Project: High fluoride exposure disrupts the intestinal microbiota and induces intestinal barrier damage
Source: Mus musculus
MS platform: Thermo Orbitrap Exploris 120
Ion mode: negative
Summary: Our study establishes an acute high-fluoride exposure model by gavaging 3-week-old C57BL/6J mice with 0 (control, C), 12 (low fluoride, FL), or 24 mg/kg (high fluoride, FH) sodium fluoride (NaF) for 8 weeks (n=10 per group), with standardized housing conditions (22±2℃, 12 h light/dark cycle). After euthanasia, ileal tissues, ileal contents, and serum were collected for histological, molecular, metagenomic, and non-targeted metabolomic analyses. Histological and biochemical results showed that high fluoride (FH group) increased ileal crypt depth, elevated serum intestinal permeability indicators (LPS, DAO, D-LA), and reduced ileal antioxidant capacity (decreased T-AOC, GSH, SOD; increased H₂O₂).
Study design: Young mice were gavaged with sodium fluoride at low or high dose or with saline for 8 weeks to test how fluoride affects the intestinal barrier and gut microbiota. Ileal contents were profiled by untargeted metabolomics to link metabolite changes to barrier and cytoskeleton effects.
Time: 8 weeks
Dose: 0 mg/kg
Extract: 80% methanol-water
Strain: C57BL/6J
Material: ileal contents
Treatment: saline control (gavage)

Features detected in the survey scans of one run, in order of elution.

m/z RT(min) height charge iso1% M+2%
88.9879 0.02 1.6e6 - - -
146.9383 0.06 1.8e6 - - -
88.9879 0.10 1.7e6 - - -
88.9879 0.14 1.6e6 - - -
146.9383 0.16 1.8e6 - - -
88.9879 0.17 1.5e6 - - -
89.0242 0.18 2.6e6 - - -
88.9878 0.20 1.6e6 - - -
89.0242 0.26 2.6e6 - - -
88.9879 0.27 2.0e6 - - -
146.9383 0.36 1.8e6 - - -
88.9879 0.38 2.1e6 - - -
88.9879 0.47 2.2e6 - - -
75.0086 0.47 1.4e6 - - -
146.9383 0.48 1.9e6 - - -
170.8329 0.50 1.4e6 1 5 67
168.8359 0.51 7.9e5 - - -
197.8519 0.51 5.3e5 1 9 54
304.9079 0.51 1.7e6 1 17 32
312.9025 0.52 6.2e5 1 17 68
386.9383 0.52 5.3e5 1 42 43
402.9160 0.53 5.6e5 1 30 26
148.9495 0.53 5.5e5 1 17 52
288.9359 0.53 2.6e6 1 15 13
290.9903 0.53 5.4e5 - - -
290.0222 0.53 5.2e5 - - -
202.1194 0.54 4.2e6 1 8 -
275.0557 0.54 2.5e6 1 9 -
291.0280 0.54 1.9e6 1 9 21
373.0581 0.54 1.6e6 1 34 27
299.0222 0.54 1.5e6 - - -
436.1264 0.54 1.1e6 - - -
389.0355 0.54 1.1e6 1 19 -
301.0190 0.54 7.6e5 1 22 74
391.1275 0.54 7.5e5 - - -
473.1583 0.54 7.3e5 - - -
316.0995 0.54 6.0e5 1 18 11
359.1777 0.54 1.9e6 1 24 -
211.0833 0.54 1.5e6 1 8 -
245.0625 0.54 1.2e6 - - -
222.0374 0.54 1.1e6 - - -
536.2255 0.54 8.5e5 - - -
284.0196 0.54 8.2e5 - - -
268.0421 0.54 8.0e5 - - -
252.1019 0.54 5.9e5 - - -
345.1621 0.54 5.1e5 - - -
327.0654 0.55 3.0e6 1 19 14
270.1067 0.55 1.1e6 - - -
343.0426 0.55 1.0e6 - - -
336.0289 0.55 1.0e6 - - -
427.1653 0.55 8.1e5 - - -
495.1528 0.55 7.3e5 - - -
145.0979 0.55 6.1e5 - - -
277.1399 0.55 5.4e5 - - -
226.9655 0.55 3.4e6 1 14 13
395.0526 0.55 1.7e6 1 24 -
463.0402 0.55 1.6e6 1 24 -
242.9431 0.55 1.4e6 - - -
331.1129 0.55 1.2e6 - - -
411.0299 0.55 7.8e5 - - -
102.9566 0.55 5.8e5 - - -
350.1549 0.55 5.5e5 - - -
338.0938 0.55 4.9e5 - - -
294.9528 0.55 2.9e6 1 16 13
362.9398 0.55 2.9e6 1 20 15
585.1345 0.55 9.4e5 - - -
310.9303 0.55 8.7e5 - - -
531.0276 0.55 8.3e5 1 32 -
479.0165 0.55 8.2e5 - - -
526.1112 0.55 8.1e5 - - -
599.0151 0.55 7.4e5 - - -
399.1000 0.55 6.5e5 - - -
467.0878 0.55 6.0e5 - - -
517.1474 0.55 5.8e5 - - -
547.0034 0.55 5.8e5 - - -
458.1238 0.55 4.8e5 - - -
349.0595 0.56 4.4e6 1 12 -
378.9159 0.56 1.1e6 - - -
430.9275 0.56 1.0e6 1 23 -
721.1087 0.56 1.0e6 - - -
594.0985 0.56 9.3e5 - - -
403.0311 0.56 8.4e5 - - -
653.1217 0.56 8.2e5 1 24 -
446.9037 0.56 8.0e5 - - -
199.0696 0.56 7.3e5 - - -
662.0858 0.56 7.2e5 - - -
335.0442 0.56 7.0e5 - - -
730.0727 0.56 7.0e5 - - -
857.0829 0.56 6.1e5 - - -
359.0272 0.56 5.6e5 - - -
614.9908 0.56 5.1e5 - - -
566.9023 0.56 5.1e5 - - -
553.0216 0.56 4.3e6 1 15 -
281.0725 0.56 3.4e6 1 10 -
561.9861 0.56 2.6e6 1 18 -
244.0310 0.56 1.1e6 - - -
498.9145 0.56 8.4e5 - - -
606.9937 0.56 8.3e5 - - -
789.0964 0.56 7.9e5 1 37 -
539.0062 0.56 7.7e5 - - -
892.9585 0.56 7.2e5 - - -
447.9927 0.56 6.8e5 - - -
798.0597 0.56 6.7e5 - - -
514.8906 0.56 6.6e5 - - -
674.9808 0.56 6.3e5 - - -
746.0476 0.56 5.9e5 - - -
394.8900 0.56 5.8e5 - - -
805.0703 0.56 5.6e5 - - -
582.8775 0.56 5.5e5 - - -
621.0091 0.57 4.5e6 1 14 -
493.9985 0.57 3.7e6 1 9 -
636.9830 0.57 3.3e6 1 18 13
688.9964 0.57 3.3e6 1 17 -
501.0082 0.57 2.7e6 - - -
756.9836 0.57 2.2e6 1 15 -
312.0184 0.57 1.5e6 - - -
824.9706 0.57 1.4e6 - - -
380.0055 0.57 1.3e6 - - -
765.9470 0.57 8.6e5 1 34 -
471.0190 0.57 8.0e5 - - -
873.0574 0.57 7.1e5 - - -
737.0822 0.57 5.1e5 - - -
426.0110 0.57 4.6e6 1 10 -
656.8839 0.57 4.3e6 1 10 -
568.9958 0.57 3.1e6 1 18 12
704.9703 0.57 3.0e6 1 15 10
377.0657 0.57 2.8e6 1 13 -
724.8710 0.57 2.4e6 1 15 -
433.0209 0.57 2.0e6 1 14 -
840.9450 0.57 1.9e6 1 19 -
441.9849 0.57 1.9e6 - - -
629.9732 0.57 1.8e6 1 20 -
513.0407 0.57 1.8e6 - - -
908.9317 0.57 1.4e6 1 28 -
697.9605 0.57 1.3e6 - - -
365.0334 0.57 1.2e6 - - -
792.8583 0.57 9.9e5 - - -
976.9196 0.57 8.7e5 - - -
790.8932 0.57 6.6e5 - - -
992.8949 0.57 6.4e5 - - -
860.8465 0.57 6.3e5 - - -
486.9924 0.57 5.5e5 - - -
690.9550 0.57 5.3e5 - - -
717.0022 0.57 5.3e5 - - -
678.0602 0.57 5.2e5 - - -
554.9805 0.57 4.9e5 - - -
740.8449 0.58 4.3e6 1 16 10
309.0786 0.58 3.6e6 1 9 -
756.8190 0.58 3.1e6 1 15 -
772.9575 0.58 2.5e6 1 17 17
577.9600 0.58 2.1e6 1 17 -
808.8322 0.58 2.1e6 - - -
509.9725 0.58 2.0e6 1 14 -
788.9315 0.58 1.6e6 1 23 -
645.9471 0.58 1.6e6 - - -
720.9437 0.58 1.4e6 1 22 26
713.9341 0.58 1.4e6 - - -
581.0282 0.58 1.4e6 - - -
461.0271 0.58 1.4e6 - - -
529.0146 0.58 1.3e6 - - -
856.9189 0.58 1.3e6 - - -
876.8190 0.58 1.2e6 - - -
652.9569 0.58 1.2e6 - - -
892.7930 0.58 1.1e6 - - -
781.9209 0.58 1.1e6 - - -
649.0154 0.58 9.6e5 - - -
584.9696 0.58 9.0e5 - - -
306.0104 0.58 8.7e5 - - -
849.9081 0.58 8.7e5 - - -
924.9074 0.58 8.5e5 - - -
729.9081 0.58 8.4e5 - - -
732.9771 0.58 7.9e5 - - -
516.9821 0.58 7.7e5 - - -
395.9794 0.58 7.4e5 - - -
908.7674 0.58 7.3e5 - - -
833.9343 0.58 7.0e5 - - -
593.9336 0.58 6.8e5 - - -
756.9023 0.58 6.7e5 - - -
680.8450 0.58 6.7e5 - - -
748.8319 0.58 6.6e5 - - -
960.7802 0.58 6.5e5 - - -
797.8945 0.58 6.4e5 - - -
722.9070 0.58 6.3e5 - - -
706.8513 0.58 6.0e5 - - -
291.0399 0.58 5.8e5 - - -
622.9672 0.58 5.6e5 - - -
804.9038 0.58 5.5e5 - - -
900.8617 0.58 5.1e5 - - -
774.8385 0.58 4.9e5 - - -
416.8823 0.58 4.4e6 - - -
688.8317 0.58 3.8e6 1 20 18
348.8948 0.58 3.4e6 - - -
824.8064 0.58 2.3e6 - - -
445.0532 0.58 2.1e6 1 14 -
373.9976 0.58 1.7e6 1 11 -
772.7927 0.58 1.5e6 - - -
568.8313 0.58 1.5e6 - - -
636.8184 0.58 1.4e6 - - -
704.8055 0.58 1.4e6 - - -
500.8438 0.58 1.4e6 - - -
